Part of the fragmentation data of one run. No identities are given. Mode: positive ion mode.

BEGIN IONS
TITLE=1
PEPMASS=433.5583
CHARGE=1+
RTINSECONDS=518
114.0665 44
133.0834 999
END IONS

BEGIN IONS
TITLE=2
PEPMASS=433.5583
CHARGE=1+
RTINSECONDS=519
114.1348 40
133.0677 999
415.4763 183
END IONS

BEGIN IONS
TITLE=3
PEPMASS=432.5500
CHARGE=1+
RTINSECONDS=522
114.0262 46
133.0582 999
283.3045 43
318.6761 44
414.4272 118
415.3163 230
END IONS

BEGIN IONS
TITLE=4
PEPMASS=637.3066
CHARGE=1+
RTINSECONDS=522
337.0246 69
393.0874 157
469.1186 47
525.1809 386
581.2438 999
637.3062 128
END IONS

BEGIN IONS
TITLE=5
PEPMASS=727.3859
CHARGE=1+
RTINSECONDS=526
428.2072 64
437.3613 67
477.4312 100
539.2322 106
551.1982 66
597.6364 69
611.3521 65
613.5228 76
645.3746 101
648.4021 90
667.3608 425
669.4517 999
683.4286 116
688.8530 75
701.3574 80
702.2983 144
709.2348 195
710.4328 145
END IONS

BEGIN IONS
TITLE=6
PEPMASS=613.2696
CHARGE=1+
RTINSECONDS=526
181.0266 77
189.0318 46
227.0476 54
245.0946 83
283.1103 128
313.1210 999
369.1840 281
501.1458 81
557.2078 818
613.2709 370
END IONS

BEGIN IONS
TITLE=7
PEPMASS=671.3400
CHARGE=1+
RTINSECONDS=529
181.0265 238
182.0302 57
245.0945 76
283.1101 92
284.1136 98
313.1208 223
314.1243 218
315.1258 111
369.1837 583
370.1869 933
371.1895 476
557.2086 107
558.2117 472
559.2140 469
613.2701 78
614.2742 769
615.2765 999
671.3397 584
END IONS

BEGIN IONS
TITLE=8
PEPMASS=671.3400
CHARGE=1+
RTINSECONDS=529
369.2102 42
370.1780 59
558.2615 57
559.2533 41
593.4855 43
613.3740 120
614.3443 999
615.2609 869
END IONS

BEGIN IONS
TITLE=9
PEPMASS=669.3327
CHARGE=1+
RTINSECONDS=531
181.0266 178
189.0315 30
245.0945 80
283.1102 128
313.1209 304
369.1838 999
383.1995 38
501.1451 37
557.2075 554
613.2708 894
669.3338 383
END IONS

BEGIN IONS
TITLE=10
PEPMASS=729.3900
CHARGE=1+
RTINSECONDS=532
114.8869 373
136.1280 330
152.8741 420
200.8046 371
210.8928 344
318.8134 351
339.8411 365
353.7782 340
371.1648 999
402.6739 457
413.3997 349
431.1252 383
446.3057 404
478.1118 363
545.3851 621
553.7086 388
557.1896 539
580.1245 342
END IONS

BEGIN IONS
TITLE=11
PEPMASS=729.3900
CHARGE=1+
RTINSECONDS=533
451.3924 43
485.1537 44
599.4623 75
641.4275 43
644.1227 132
645.2273 59
653.4151 45
669.4435 373
670.4147 304
671.3610 999
672.3698 59
685.2686 105
693.3690 148
697.5815 50
699.9688 41
711.0207 130
711.7523 376
712.7379 111
END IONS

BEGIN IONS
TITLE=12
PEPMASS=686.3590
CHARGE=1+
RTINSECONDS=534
353.2979 33
429.3064 47
431.0671 48
459.2631 67
477.5009 37
535.4907 34
601.1798 113
609.4792 57
626.2617 94
627.3494 126
628.2943 88
629.3510 78
648.2228 38
650.1224 52
651.3289 58
667.9647 93
668.7754 190
669.4885 999
END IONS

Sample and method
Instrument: LTQ Velos ETD
Method: LC-MS/MS lipidomics, positive mode
Run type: pooled QC
Title: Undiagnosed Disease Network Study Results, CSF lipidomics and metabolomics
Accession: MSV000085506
